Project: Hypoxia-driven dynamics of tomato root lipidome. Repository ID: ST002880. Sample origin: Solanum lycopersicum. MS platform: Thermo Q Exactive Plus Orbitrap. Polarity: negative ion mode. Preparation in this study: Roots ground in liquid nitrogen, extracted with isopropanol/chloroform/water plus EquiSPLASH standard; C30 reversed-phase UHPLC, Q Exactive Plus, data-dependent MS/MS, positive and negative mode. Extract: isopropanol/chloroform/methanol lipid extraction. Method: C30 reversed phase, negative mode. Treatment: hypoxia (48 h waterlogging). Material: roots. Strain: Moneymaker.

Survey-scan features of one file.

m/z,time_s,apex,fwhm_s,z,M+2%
117.9350,296,4.0e5,5,-,-
279.2329,297,4.6e5,10,1,-
146.9222,297,2.4e5,227,-,-
325.2385,297,2.4e5,11,1,-
658.3908,297,2.1e5,6,1,15
341.8573,297,1.5e5,129,-,-
422.1616,297,1.4e5,23,1,-
248.9603,297,1.4e5,22,-,-
112.9454,297,1.4e5,10,-,-
190.9275,297,1.2e5,78,-,-
112.9804,297,1.2e5,11,-,-
377.1636,297,8.4e4,8,-,-
539.1349,297,8.3e4,12,-,-
665.3580,297,6.7e4,21,-,-
343.8523,297,6.5e4,28,-,-
414.1272,297,7.9e4,11,1,41
496.9730,298,6.5e4,23,1,-
538.1330,298,2.0e5,12,-,-
112.9461,298,1.0e5,4,-,-
158.9897,299,9.4e4,4,-,-
159.0404,299,6.3e4,7,-,-
146.9222,300,2.0e5,60,-,-
226.9781,300,4.0e5,30,-,-
408.1609,300,1.2e5,7,-,-
100.9245,300,3.0e5,8,-,-
131.9143,300,3.0e5,5,-,-
102.9305,300,8.1e4,31,-,-
313.2386,300,7.0e4,12,-,-
115.9602,301,6.4e4,9,-,-
144.9785,302,6.3e4,5,-,-
113.0225,302,1.1e5,6,-,-
115.9590,302,6.3e4,5,-,-
117.9177,303,3.3e5,6,-,-
115.9151,303,7.6e4,8,-,-
115.8788,303,6.8e4,16,-,-
144.9162,303,7.3e4,7,-,-
113.9248,304,4.9e5,3,-,-
130.9277,306,1.7e5,16,-,-
113.0237,306,7.0e4,3,-,-
142.9278,306,5.6e5,20,-,-
386.1404,306,1.6e5,9,1,7
144.9165,306,8.9e4,12,-,-
112.9808,306,7.6e4,3,-,-
113.9249,307,5.3e5,4,-,-
117.9349,307,4.8e5,7,-,-
131.9144,307,3.5e5,6,-,-
115.9152,307,8.2e4,16,-,-
100.9245,308,3.6e5,7,-,-
101.9400,309,2.3e5,13,-,-
112.9800,309,7.8e4,3,-,-
113.0232,309,1.1e5,3,-,-
265.1444,310,1.5e5,8,-,-
117.9349,311,5.2e5,2,-,-
117.9177,311,3.1e5,6,-,-
130.9277,311,1.9e5,6,-,-
163.0238,311,1.1e5,3,-,-
100.9245,311,3.7e5,5,1,-
119.9230,311,8.6e4,20,-,-
112.9460,311,8.1e4,5,-,-
144.8667,311,7.2e4,5,-,-
142.9278,312,5.5e5,9,-,-
113.0229,313,9.0e4,3,-,-
115.9592,313,7.5e4,13,-,-
144.9786,314,6.9e4,10,-,-
117.9177,315,2.8e5,2,-,-
144.9282,315,8.7e4,51,-,-
117.9350,315,4.7e5,3,-,-
100.9245,315,3.6e5,9,-,-
130.9277,315,1.7e5,3,-,-
213.9181,315,1.1e5,51,-,-
115.8786,315,7.0e4,10,-,-
144.8653,315,7.0e4,4,-,-
213.9102,316,9.1e4,57,-,-
163.9208,316,6.4e4,52,-,-
199.8504,316,2.9e5,53,-,-
142.9278,317,5.4e5,5,-,-
174.9254,317,7.0e4,51,-,-
117.9349,318,4.5e5,5,-,-
113.9250,318,4.3e5,2,-,-
144.9167,319,8.9e4,18,-,-
117.9177,320,2.9e5,2,-,-
115.9151,320,8.2e4,13,-,-
304.8985,320,1.0e5,52,-,-
112.9801,320,6.7e4,10,-,-
113.9249,320,4.8e5,6,-,-
200.8508,320,7.1e4,53,-,-
191.9188,321,6.3e4,54,-,-
257.9085,321,3.4e5,50,-,-
113.0229,321,8.8e4,5,-,-
134.8934,322,3.6e5,11,-,-
303.8985,322,4.4e5,52,-,-
117.9349,322,4.3e5,3,-,-
117.9177,322,2.7e5,3,-,-
131.9143,324,2.7e5,2,-,-
100.9245,325,3.4e5,5,-,-
665.3581,325,7.7e4,9,1,-
112.9802,327,6.8e4,11,-,-
144.8657,327,6.8e4,14,-,-
117.9177,327,2.8e5,4,-,-
112.9809,327,6.3e4,7,-,-
241.9134,328,7.7e4,51,-,-
130.9277,328,1.7e5,15,-,-
113.0238,328,6.1e4,4,-,-
113.9249,329,4.7e5,7,-,-
115.9153,329,7.7e4,7,-,-
100.9245,329,3.2e5,3,-,-
144.9166,329,8.0e4,12,-,-
144.9171,329,7.8e4,11,-,-
115.9158,329,6.8e4,5,-,-
115.8791,329,6.4e4,7,-,-
117.9177,329,2.7e5,3,-,-
131.9144,332,3.0e5,3,-,-
117.9177,333,3.3e5,3,-,-
113.9249,334,4.8e5,5,-,-
117.9350,334,4.7e5,6,-,-
131.9144,334,3.5e5,7,-,-
100.9245,334,3.5e5,6,-,-
130.9277,334,1.7e5,9,-,-
162.8924,334,6.1e4,54,-,-
115.8795,335,7.0e4,5,-,-
115.9153,335,7.5e4,7,-,-
112.9803,335,6.6e4,5,-,-
144.9779,336,6.2e4,10,1,-
113.9249,338,4.4e5,2,-,-
117.9177,338,2.6e5,2,-,-
115.9592,338,6.6e4,21,1,-
112.9808,339,6.4e4,4,-,-
438.1715,339,9.6e4,10,1,-
134.8936,340,2.8e5,1,-,-
144.9782,340,6.4e4,17,-,-
113.9249,341,5.0e5,5,-,-
117.9350,341,4.6e5,4,-,-
117.9177,341,3.0e5,3,-,-
114.9327,341,2.7e5,125,-,-
101.9400,341,2.2e5,17,-,-
117.9350,342,4.8e5,6,-,-
100.9245,342,3.2e5,6,-,-
119.9230,342,8.8e4,36,-,-
144.9172,342,8.5e4,22,-,-
144.9164,342,8.0e4,20,-,-
115.9152,342,7.8e4,15,-,-
115.9158,342,7.4e4,6,-,-
112.9802,342,7.2e4,16,-,-
144.8663,343,7.1e4,8,-,-
100.9245,344,2.9e5,2,-,-
136.8904,346,1.5e5,56,-,-
134.8934,346,4.9e5,10,-,-
131.9144,346,2.8e5,3,-,-
163.8963,346,1.2e5,40,-,-
117.9177,349,2.7e5,10,-,-
130.9277,349,1.5e5,29,-,-
142.9278,349,5.4e5,15,-,-
101.9400,349,1.9e5,12,-,-
179.8914,349,1.0e5,50,-,-
131.9144,350,2.6e5,7,-,-
112.9802,351,7.8e4,7,-,-
117.9350,352,4.5e5,6,-,-
112.9447,352,1.1e5,4,-,-
158.9898,353,7.9e4,10,-,-
117.9177,353,2.5e5,6,-,-
113.0229,353,1.8e5,8,-,-
211.0792,353,7.4e4,5,-,-
117.9350,354,3.8e5,7,-,-
356.1655,354,1.2e5,14,-,-
114.9885,354,1.0e5,38,-,-
129.0544,354,8.9e4,405,-,-
158.9671,354,6.7e4,5,-,-
145.0859,354,6.6e4,69,-,-
163.0238,355,2.7e5,3,-,-
145.0495,355,2.0e5,215,-,-
402.1598,355,8.0e4,15,-,-
279.0721,355,7.3e4,6,-,-
251.0406,355,7.0e4,3,-,-
390.1273,356,7.3e4,19,1,-
159.0388,357,6.2e4,8,-,-
113.9249,357,3.4e5,4,-,-
501.3140,357,9.1e4,17,1,-
158.9896,358,9.4e4,8,-,-
112.9800,360,1.4e5,11,-,-
384.1612,360,1.2e5,22,1,-
226.9781,361,5.3e5,38,1,-
113.9875,361,4.6e5,12,-,-
117.9350,361,3.9e5,14,-,-
113.9249,361,3.7e5,4,-,-
142.9278,361,3.4e5,3,-,-
293.1759,361,1.2e5,5,1,-
112.9442,361,9.7e4,3,-,-
219.0142,361,6.1e4,10,-,-
131.9144,362,2.2e5,17,-,-
468.1433,362,6.8e4,22,-,-
158.9896,362,8.3e4,4,-,-
112.9874,363,1.1e5,18,-,-
112.9805,364,1.4e5,15,-,-
113.0231,364,1.5e5,4,-,-
471.3117,365,1.0e5,7,1,-
113.9875,366,4.3e5,3,-,-
112.9459,367,1.4e5,17,-,-
112.9805,367,1.2e5,8,-,-
113.9248,367,3.4e5,6,-,-
100.9245,367,1.9e5,4,-,-
248.9603,367,1.8e5,21,-,-
121.0281,367,1.3e5,113,-,-
353.1639,367,8.0e4,8,1,-
113.9875,368,4.2e5,4,-,-
610.3907,368,2.3e5,6,1,14
514.1331,368,1.8e5,10,-,-
398.1614,368,1.3e5,21,1,-
301.2386,368,1.1e5,10,-,-
255.2329,369,1.5e5,8,-,-
112.9442,369,8.2e4,3,-,-
158.9677,370,7.4e4,12,-,-
515.1347,370,7.7e4,19,-,-
159.0400,370,6.4e4,10,-,-
112.9802,371,1.3e5,12,-,-
113.9248,372,3.5e5,2,-,-
113.0233,373,1.6e5,7,-,-
142.9278,374,3.8e5,3,-,-
158.9897,374,7.9e4,18,-,-
113.0237,374,1.2e5,2,-,-
115.9152,374,6.2e4,5,-,-
117.9350,376,4.9e5,6,-,-
113.9249,376,4.2e5,5,-,-
115.9154,376,6.8e4,5,-,-
115.9593,377,6.3e4,6,-,-
131.9144,377,2.5e5,8,-,-
100.9245,378,3.1e5,12,-,-
144.9162,378,6.9e4,13,-,-
142.9278,379,4.6e5,7,-,-
113.9248,380,4.5e5,5,-,-
149.9357,381,5.7e5,41,-,-
131.9144,381,2.6e5,9,-,-
112.9450,381,1.1e5,5,-,-
112.9804,382,1.1e5,12,-,-
115.9152,382,7.6e4,8,-,-
381.1739,383,4.1e5,19,-,-
117.9177,383,2.8e5,32,-,-
410.1767,383,1.0e5,16,1,-
596.3935,383,8.6e4,9,1,-
540.1489,383,9.2e4,18,-,-
112.9462,384,1.0e5,6,-,-
112.9805,384,1.2e5,9,-,-
427.1740,385,3.4e5,17,1,5
113.0221,385,9.8e4,2,-,-
382.1791,385,7.8e4,10,1,-
424.1773,385,7.6e4,12,-,-
281.2486,385,8.5e4,8,-,-
112.9451,386,1.2e5,5,-,-
327.2542,386,6.7e4,13,1,-
248.9603,386,8.6e4,9,-,-
117.9350,388,4.5e5,5,-,-
113.0233,389,1.2e5,7,-,-
499.3642,389,1.2e5,27,1,-
131.9144,390,3.2e5,3,-,-
115.9150,390,7.2e4,12,-,-
144.9165,390,6.8e4,13,-,-
115.9159,390,6.0e4,12,-,-
113.9249,391,4.8e5,10,-,-
142.9278,391,5.0e5,10,1,5
100.9245,391,3.5e5,8,-,-
134.8934,391,3.3e5,11,-,-
117.9177,391,3.1e5,4,-,-
241.9134,391,8.4e4,13,-,-
200.8509,391,8.3e4,15,-,-
179.8914,391,7.6e4,14,-,-
303.8985,392,3.9e5,17,-,-
257.9085,393,2.7e5,14,-,-
163.8963,394,8.6e4,13,-,-
117.9350,394,5.1e5,4,-,-
134.8936,397,3.3e5,2,-,-
113.9249,397,5.1e5,5,-,-
173.9253,397,4.3e5,15,-,-
144.9168,397,7.0e4,15,-,-
117.9350,398,5.2e5,4,-,-
101.9323,398,2.6e5,102,-,-
200.8582,398,2.3e5,190,-,-
113.0229,398,1.0e5,3,-,-
119.9230,398,8.6e4,18,-,-
144.9779,398,6.5e4,9,-,-
508.3408,398,3.9e5,8,1,6
134.8934,398,3.6e5,4,-,-
117.9177,398,2.9e5,20,-,-
131.9144,399,3.0e5,9,-,-
146.9207,399,2.5e5,18,-,-
304.8985,399,1.1e5,15,-,-
213.9181,399,9.2e4,14,-,-
142.9278,400,5.3e5,9,-,-
146.9265,400,1.3e5,136,-,-
134.9206,400,1.0e5,59,-,-
101.9227,400,9.5e4,135,-,-
144.9169,400,7.4e4,10,-,-
115.9151,400,7.3e4,18,-,-
115.8786,400,7.2e4,17,-,-
144.8654,400,6.7e4,7,-,-
113.9249,401,5.1e5,9,-,-
130.9277,401,1.8e5,29,-,-
144.9175,401,7.9e4,4,-,-
115.9159,401,7.2e4,8,-,-
113.0232,402,1.3e5,3,-,-
112.9801,403,1.0e5,10,-,-
112.9450,404,1.3e5,9,-,-
226.9781,405,5.5e5,23,-,-
113.9875,405,4.6e5,10,-,-
117.9349,406,5.0e5,2,-,-
112.9803,406,1.3e5,6,-,-
158.9897,406,8.4e4,8,-,-
158.9676,406,6.3e4,14,-,-
113.0225,407,1.4e5,2,-,-
130.9277,408,1.8e5,2,-,-
112.9803,409,1.2e5,9,-,-
113.9249,409,4.8e5,10,-,-
112.9462,409,1.2e5,6,-,-
100.9245,410,2.8e5,16,-,-
163.0239,411,1.6e5,2,-,-
158.9896,411,8.3e4,4,-,-
142.9278,412,4.1e5,4,-,-
398.1765,412,7.0e4,18,1,-
113.0228,412,1.5e5,5,-,-
310.2106,414,6.7e4,7,-,-
117.9350,415,4.8e5,9,-,-
121.0281,415,1.3e5,24,-,-
158.9897,415,9.6e4,15,-,-
412.1772,415,7.1e4,8,-,-
369.1738,416,4.2e5,10,1,-
309.2073,416,3.2e5,8,-,-
248.9603,416,1.2e5,18,-,-
591.3905,416,7.9e4,5,1,-
528.1488,416,7.4e4,17,-,-
158.9676,417,7.2e4,9,-,-
112.9446,417,1.1e5,4,-,-
160.9782,417,1.0e5,23,-,-
156.9800,418,5.6e5,23,-,-
160.9728,418,2.9e5,23,-,-
113.0228,418,1.6e5,10,-,-
158.9813,418,7.1e4,23,-,-
159.0389,418,6.1e4,7,-,-
159.9778,419,3.1e5,25,-,-
149.9358,419,5.4e5,26,-,-
117.9177,419,2.7e5,5,-,-
112.9804,420,1.4e5,16,-,-
131.9144,422,2.6e5,15,-,-
117.9350,423,5.5e5,10,-,-
134.8934,423,4.8e5,8,-,-
113.9249,423,4.6e5,5,-,-
100.9245,423,3.1e5,5,-,-
293.1759,423,1.7e5,3,-,-
128.0340,423,1.2e5,18,-,-
159.0652,423,1.1e5,57,-,-
115.9151,423,6.4e4,12,-,-
200.8509,426,6.5e4,67,-,-
115.9594,426,6.8e4,13,-,-
117.9177,427,2.8e5,14,-,-
201.8584,427,6.1e4,83,-,-
113.9249,427,4.9e5,3,-,-
130.9277,427,1.8e5,32,-,-
147.9200,428,1.2e5,151,-,-
144.9171,428,7.6e4,21,-,-
115.9149,428,7.2e4,3,-,-
142.9278,429,5.1e5,11,1,-
112.9459,429,8.7e4,9,-,-
115.8794,430,7.2e4,9,-,-
561.3797,430,3.8e5,9,1,8
100.9245,430,2.9e5,3,1,-
605.4063,430,1.4e5,9,1,-
607.3857,430,7.1e4,10,1,-
112.9800,431,9.5e4,5,-,-
395.1894,431,8.2e4,7,-,-
113.9249,432,4.7e5,4,-,-
440.1873,432,2.5e5,7,1,7
112.9804,433,9.7e4,10,-,-
144.9163,433,7.3e4,17,-,-
115.9154,433,7.1e4,8,-,-
256.9062,434,6.7e4,127,-,-
100.9245,434,2.8e5,7,-,-
113.9249,435,4.5e5,4,-,-
131.9144,435,2.7e5,13,-,-
113.0228,435,1.1e5,7,-,-
134.8934,435,4.4e5,7,-,-
115.9158,437,7.1e4,5,-,-
257.9085,438,2.2e5,65,-,-
163.8963,438,8.0e4,65,-,-
179.8914,438,8.3e4,23,-,-
117.9177,439,2.8e5,5,-,-
113.9249,439,4.7e5,3,-,-
304.8985,441,8.3e4,68,-,-
117.9350,441,5.5e5,15,-,-
142.9278,441,5.1e5,12,-,-
100.9245,441,2.9e5,3,-,-
113.0228,441,1.1e5,3,-,-
144.9169,441,6.7e4,9,-,-
115.9591,441,6.6e4,5,-,-
144.9779,441,6.3e4,5,-,-
113.9249,442,4.8e5,5,-,-
101.9400,442,1.8e5,90,-,-
605.4063,442,1.6e5,19,-,-
130.9277,444,1.7e5,6,-,-
112.9804,444,1.0e5,6,-,-
112.9807,444,8.1e4,4,-,-
144.9167,444,7.4e4,6,-,-
115.9152,444,6.8e4,17,-,-
115.9602,444,6.4e4,6,-,-
